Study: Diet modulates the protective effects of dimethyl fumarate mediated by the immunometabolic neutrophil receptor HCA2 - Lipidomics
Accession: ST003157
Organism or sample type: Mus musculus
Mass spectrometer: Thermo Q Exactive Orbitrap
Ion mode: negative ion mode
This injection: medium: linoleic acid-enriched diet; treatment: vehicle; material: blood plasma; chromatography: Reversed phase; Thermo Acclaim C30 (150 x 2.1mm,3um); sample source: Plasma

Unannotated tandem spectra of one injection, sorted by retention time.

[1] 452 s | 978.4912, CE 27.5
Dominant (above 50% of base peak) at m/z 112.9871.
Minor (4-15%) at m/z 713.6437 638.7374 610.2010 455.4044 277.9084 243.1727 180.9736 130.0316 119.9501 119.1334 91.9781 91.9721.

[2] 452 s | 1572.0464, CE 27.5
Dominant (above 50% of base peak) at m/z 980.4593 279.2331 112.9865.
Major (15-50%) at m/z 1502.1290 714.5097 352.0613 317.0927 166.6385 123.2618.

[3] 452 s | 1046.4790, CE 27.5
Dominant (above 50% of base peak) at m/z 112.9872 91.9747.
Minor (4-15%) at m/z 865.7446 451.6812 384.7512 180.9745 154.0702 150.8509.

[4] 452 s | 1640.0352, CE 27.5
Dominant (above 50% of base peak) at m/z 112.9864.
Major (15-50%) at m/z 1608.6315 1130.6106 903.2134 552.6412 459.3846 373.2948 347.9079 298.4162 275.9734 268.9272 195.7148 147.0282 135.8441 123.9179.

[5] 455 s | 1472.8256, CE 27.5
Dominant (above 50% of base peak) at m/z 1472.8168 306.0840.
Major (15-50%) at m/z 603.5170 154.0611.

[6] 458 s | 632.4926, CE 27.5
Dominant (above 50% of base peak) at m/z 632.4941.
Minor (4-15%) at m/z 406.2598 364.2523 91.9790 91.9729.
Trace (below 4%) at m/z 366.9071 347.1837 75.8922.

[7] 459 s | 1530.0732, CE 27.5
Dominant (above 50% of base peak) at m/z 279.2332.
Major (15-50%) at m/z 1504.6425 807.0887 753.5283 714.5210 677.8774 227.2024 202.3835 142.2928.

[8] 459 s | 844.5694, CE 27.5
Dominant (above 50% of base peak) at m/z 89.0250.
Major (15-50%) at m/z 112.9872 91.9773.
Minor (4-15%) at m/z 471.3799 293.2112 279.2336 167.0557 123.9488.

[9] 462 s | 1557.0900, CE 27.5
Dominant (above 50% of base peak) at m/z 279.2326.
Major (15-50%) at m/z 673.5299 672.7428 280.2359 278.0405 272.3308 253.2179 239.7193 227.2713 227.1904 224.7795 221.3992 185.6032 157.6618 112.9865.
Minor (4-15%) at m/z 132.1926 121.6485.

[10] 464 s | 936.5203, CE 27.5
Dominant (above 50% of base peak) at m/z 112.9871 91.9772.
Major (15-50%) at m/z 91.9709.
Minor (4-15%) at m/z 636.2926 497.2418 294.2998 170.9704 112.0173 95.9984 90.0252.

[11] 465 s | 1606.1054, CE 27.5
Dominant (above 50% of base peak) at m/z 303.2339 279.2332.
Major (15-50%) at m/z 752.8690 404.8216 280.2370 253.2187.
Minor (4-15%) at m/z 322.7990 244.0484 181.3156.

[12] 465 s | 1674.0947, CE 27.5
Dominant (above 50% of base peak) at m/z 1594.9186 791.2952 476.4760 383.2155 376.5311 350.6572 242.7096 240.0355.
Major (15-50%) at m/z 184.2742.

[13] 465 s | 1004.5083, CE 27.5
Dominant (above 50% of base peak) at m/z 112.9872.
Major (15-50%) at m/z 91.9730.
Minor (4-15%) at m/z 993.0194 643.5916 533.7698 400.7186 207.9639 180.9738 127.9420.

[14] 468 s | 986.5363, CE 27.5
Dominant (above 50% of base peak) at m/z 112.9872.
Minor (4-15%) at m/z 887.4973 822.2742 446.6864 364.8102 355.2407 319.0240 96.9042 91.9785 91.9734.

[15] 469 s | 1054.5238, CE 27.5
Dominant (above 50% of base peak) at m/z 112.9871.
Major (15-50%) at m/z 91.9764.
Minor (4-15%) at m/z 1024.1628 953.1274.

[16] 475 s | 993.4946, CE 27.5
Dominant (above 50% of base peak) at m/z 857.5198.
Major (15-50%) at m/z 553.2794 391.2258 303.2334 255.2335 241.0125 91.9739.
Minor (4-15%) at m/z 969.7412 601.2800 553.1993 315.0520 297.0403 239.2042 223.0015 204.7967 152.9973.

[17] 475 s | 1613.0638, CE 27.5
Dominant (above 50% of base peak) at m/z 858.5275 857.5234.
Major (15-50%) at m/z 1461.3403 1417.9370 1290.0001 423.7635 303.2339 255.2329 241.0126.
Minor (4-15%) at m/z 140.7314 134.9613 132.2550.

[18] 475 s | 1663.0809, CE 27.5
Dominant (above 50% of base peak) at m/z 857.5177 255.2343.
Major (15-50%) at m/z 1478.9888 553.2822 366.9061 360.6030 303.2343 260.7315 256.3457 250.3890 241.0122.
Minor (4-15%) at m/z 159.2751 137.7506.

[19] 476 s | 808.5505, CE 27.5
Dominant (above 50% of base peak) at m/z 327.2326 91.9739.
Major (15-50%) at m/z 748.5446 354.1609 300.3246 284.2727 283.2418 255.2336 253.2182 241.0126 76.8779.

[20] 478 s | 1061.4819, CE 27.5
Dominant (above 50% of base peak) at m/z 857.5266 91.9755.
Major (15-50%) at m/z 303.2332 250.8975 241.0118 170.8327.

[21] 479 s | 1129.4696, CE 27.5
Dominant (above 50% of base peak) at m/z 91.9753.
Major (15-50%) at m/z 857.5196 654.3327 456.9016 184.0042 81.9060.

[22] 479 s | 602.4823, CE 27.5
Dominant (above 50% of base peak) at m/z 602.4826.
Minor (4-15%) at m/z 234.2855 91.9728 66.9453.
Trace (below 4%) at m/z 82.9208 52.9845.

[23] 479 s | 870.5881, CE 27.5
Dominant (above 50% of base peak) at m/z 89.0251.
Major (15-50%) at m/z 279.2341 91.9738.
Minor (4-15%) at m/z 836.4115 639.4103 344.8824 112.9877 74.8998 73.9661.

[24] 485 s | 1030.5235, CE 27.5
Dominant (above 50% of base peak) at m/z 112.9872.
Major (15-50%) at m/z 91.9751.
Minor (4-15%) at m/z 456.4353 180.9752 168.9694 83.9098.

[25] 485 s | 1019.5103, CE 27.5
Dominant (above 50% of base peak) at m/z 883.5363 91.9745.
Major (15-50%) at m/z 417.2448 303.2339 281.2497 241.0125.
Minor (4-15%) at m/z 598.4169 580.6740 579.2997 194.2411.

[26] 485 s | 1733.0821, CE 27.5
Dominant (above 50% of base peak) at m/z 883.5347.
Major (15-50%) at m/z 844.3560 507.7114 303.2318 294.7755 241.0127 178.2060 140.8508 140.3639.
Minor (4-15%) at m/z 160.6105.

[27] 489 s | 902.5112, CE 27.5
Dominant (above 50% of base peak) at m/z 834.5223.
Major (15-50%) at m/z 554.2791 553.2772 392.2268 330.2519 329.2495 305.2424 304.2376 303.2338 280.2360 279.2343 256.2354 255.2333 241.0130 91.9784 91.9725.
Minor (4-15%) at m/z 554.7662 321.3445 300.7840 244.1442 115.0359 72.9423.

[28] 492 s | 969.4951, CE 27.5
Dominant (above 50% of base peak) at m/z 833.5257 91.9766.
Major (15-50%) at m/z 772.3613 279.2324 255.2331 244.8794 241.0122 112.9873.

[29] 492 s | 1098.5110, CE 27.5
Dominant (above 50% of base peak) at m/z 112.9872 91.9750.
Major (15-50%) at m/z 180.9741.
Minor (4-15%) at m/z 981.3079 340.3220 159.1225.

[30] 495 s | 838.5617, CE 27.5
Dominant (above 50% of base peak) at m/z 303.2332.
Major (15-50%) at m/z 267.2330.
Minor (4-15%) at m/z 708.6227 654.8600 583.5925 492.3125 259.2433 233.8852 211.0973 135.1449 91.9781 91.9721 78.9600.
Trace (below 4%) at m/z 70.9666.

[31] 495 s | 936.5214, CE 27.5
Dominant (above 50% of base peak) at m/z 112.9871.
Major (15-50%) at m/z 91.9744.
Minor (4-15%) at m/z 438.9705 411.0299 380.2085.

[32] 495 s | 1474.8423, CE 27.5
Dominant (above 50% of base peak) at m/z 1474.8429 306.0843.
Major (15-50%) at m/z 1329.0818 301.0945 276.7575 120.0895.

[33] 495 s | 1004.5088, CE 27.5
Dominant (above 50% of base peak) at m/z 112.9871.
Major (15-50%) at m/z 91.9742.
Minor (4-15%) at m/z 689.4163 493.4959 261.8171 235.9421 180.9748 154.9627 98.1002 98.0915.

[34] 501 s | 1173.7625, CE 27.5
Dominant (above 50% of base peak) at m/z 1173.7644.
Major (15-50%) at m/z 257.1552.
Minor (4-15%) at m/z 952.1035 836.5984 741.3319 738.7410 477.5042 459.2381 367.1018 91.9788 91.9723.

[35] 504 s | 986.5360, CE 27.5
Dominant (above 50% of base peak) at m/z 112.9871.
Major (15-50%) at m/z 91.9725.
Minor (4-15%) at m/z 803.4158 412.1596 152.9697 117.1139 98.9823 91.9786 82.8693.

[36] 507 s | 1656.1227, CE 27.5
Dominant (above 50% of base peak) at m/z 327.2335 255.2335.
Major (15-50%) at m/z 791.5470 790.5394 480.3098 328.2365 283.2435.
Minor (4-15%) at m/z 481.3154 284.2472 256.2365 224.0702 168.0436.
Trace (below 4%) at m/z 1290.8856 1215.2094 622.1008 596.3947 520.7390 518.7835 250.9855 229.1970.

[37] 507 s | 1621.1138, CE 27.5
Dominant (above 50% of base peak) at m/z 687.5431 112.9872.
Minor (4-15%) at m/z 1589.0675 1368.3762 1356.3540 1094.6449 443.7348 315.5978 179.5058 170.9082 168.0444 159.1151 126.2750.

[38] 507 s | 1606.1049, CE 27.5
Dominant (above 50% of base peak) at m/z 327.2343 277.2172.
Major (15-50%) at m/z 494.3531 397.1090 370.5198 283.2418 255.2339 145.5038 119.1237 115.9199.

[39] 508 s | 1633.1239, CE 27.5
Dominant (above 50% of base peak) at m/z 1195.1727 1032.8047 992.1326 428.8573 327.2317 294.2713 282.3008 279.2323 277.2173 248.9897 229.9892.
Major (15-50%) at m/z 183.4209 162.4976 113.6678.

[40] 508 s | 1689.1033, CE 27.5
Dominant (above 50% of base peak) at m/z 1457.9056 1135.4323 898.5729 869.9196 680.1346 611.9295 362.3272 297.3019 274.8102 246.8160 170.3637 169.7048 163.4926.
Major (15-50%) at m/z 121.9671 116.0397.

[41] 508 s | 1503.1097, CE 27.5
Dominant (above 50% of base peak) at m/z 687.5457.
Minor (4-15%) at m/z 698.5161 430.1715 239.9821 235.3333 168.8284 168.0442.

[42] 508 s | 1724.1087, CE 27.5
Dominant (above 50% of base peak) at m/z 341.4760 327.2344 208.7528 194.8751 176.5452 168.3937 162.6660.
Major (15-50%) at m/z 149.4621.

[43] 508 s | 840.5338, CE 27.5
Dominant (above 50% of base peak) at m/z 327.2317 255.2335 91.9742.
Major (15-50%) at m/z 390.1826 283.2438 78.0324.

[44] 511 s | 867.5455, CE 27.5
Dominant (above 50% of base peak) at m/z 61.9883.
Major (15-50%) at m/z 795.7503 179.2016 99.8967 91.9777 91.9718 61.9858.
Minor (4-15%) at m/z 159.1699.

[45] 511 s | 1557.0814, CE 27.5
Dominant (above 50% of base peak) at m/z 689.5479 688.5501 255.2335 227.2023.
Major (15-50%) at m/z 690.5458 687.5428 327.2333 283.2437 256.2372 168.0445.
Minor (4-15%) at m/z 1295.3955 791.5426 339.9187 292.8877 237.7313 228.2047 219.4623 173.3933 128.1828 118.9466.

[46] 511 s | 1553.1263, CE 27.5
Dominant (above 50% of base peak) at m/z 687.5459.
Minor (4-15%) at m/z 327.2328 168.0442.
Trace (below 4%) at m/z 790.5444 255.2330.

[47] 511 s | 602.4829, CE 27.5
Dominant (above 50% of base peak) at m/z 602.4831.
Minor (4-15%) at m/z 91.9761 66.9451.
Trace (below 4%) at m/z 503.7630 123.0124 71.0837 62.9501.

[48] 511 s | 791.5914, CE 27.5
Dominant (above 50% of base peak) at m/z 327.2337 256.2370 255.2335.
Major (15-50%) at m/z 687.5423 328.2363 284.2465 283.2433 168.0441 89.0252.
Minor (4-15%) at m/z 481.3150 480.3115 229.1973 224.0698 91.9734 78.9596 59.0139.
Trace (below 4%) at m/z 737.4736 326.2780 230.2005 225.0737 149.1367 117.0969 93.8788 91.9792.

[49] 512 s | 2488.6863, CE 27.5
Dominant (above 50% of base peak) at m/z 2314.8291 1259.9877 505.2275 449.5667 352.7068 327.2339.
Major (15-50%) at m/z 484.7060 328.8404 275.6853 256.7292 224.6741 194.9420.

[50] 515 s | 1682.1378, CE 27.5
Dominant (above 50% of base peak) at m/z 327.2328.
Major (15-50%) at m/z 816.5632 791.5479 790.5508 328.2356 283.2431 281.2483 255.2335.
Minor (4-15%) at m/z 1200.6855 1049.7047 817.5551 536.3781 526.2385 506.3241 453.1665 282.2536 269.1345 262.6324 224.0677 213.2255 196.2277 141.8479 128.0975.

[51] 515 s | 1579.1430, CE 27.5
Dominant (above 50% of base peak) at m/z 688.5492 687.5459.
Minor (4-15%) at m/z 1459.2775 1167.1371 816.5535 525.1857 327.2348 168.0439.
Trace (below 4%) at m/z 407.6342 377.6370 265.1498 203.2975 195.5857 157.5309.
